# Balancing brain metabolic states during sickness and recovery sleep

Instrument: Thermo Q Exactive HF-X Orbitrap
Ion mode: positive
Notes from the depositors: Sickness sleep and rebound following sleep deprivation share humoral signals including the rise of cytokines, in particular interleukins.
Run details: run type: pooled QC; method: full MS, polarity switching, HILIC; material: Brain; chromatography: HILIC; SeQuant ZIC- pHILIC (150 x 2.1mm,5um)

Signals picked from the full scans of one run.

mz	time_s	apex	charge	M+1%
136.0618	177	1.2e6	-	-
187.0966	177	1.2e6	-	-
204.1232	177	1.2e6	-	-
147.0652	177	9.4e5	-	-
128.0705	177	8.2e5	-	-
160.0967	177	7.0e5	-	-
172.0966	177	6.5e5	-	-
189.1130	177	5.7e5	-	-
464.1428	177	5.2e5	-	-
134.0270	178	3.7e6	-	-
127.0502	178	3.1e6	-	-
177.0869	178	3.0e6	-	-
159.0764	178	2.5e6	-	-
116.0706	178	1.2e6	-	-
476.2057	178	5.3e5	-	-
183.0416	178	4.5e5	-	-
174.1125	178	4.3e5	-	-
156.1018	178	3.1e5	-	-
383.3150	179	4.0e5	-	-
102.0661	179	3.6e5	-	-
122.0713	181	3.3e6	-	-
137.0822	181	3.0e6	-	-
140.0818	181	3.0e6	-	-
84.0556	181	2.7e6	-	-
179.0926	181	2.0e6	-	-
110.0713	181	1.9e6	-	-
163.0978	181	1.8e6	-	-
125.0821	181	1.8e6	-	-
165.0771	181	1.4e6	-	-
188.0929	181	1.4e6	-	-
164.0930	181	1.3e6	-	-
126.0661	181	1.2e6	-	-
434.1949	181	1.2e6	1	22
193.1085	181	1.1e6	-	-
108.0556	181	1.1e6	-	-
152.0819	181	1.1e6	-	-
138.0662	181	1.0e6	-	-
151.0979	181	1.0e6	-	-
154.0974	181	7.9e5	-	-
191.0928	181	7.4e5	-	-
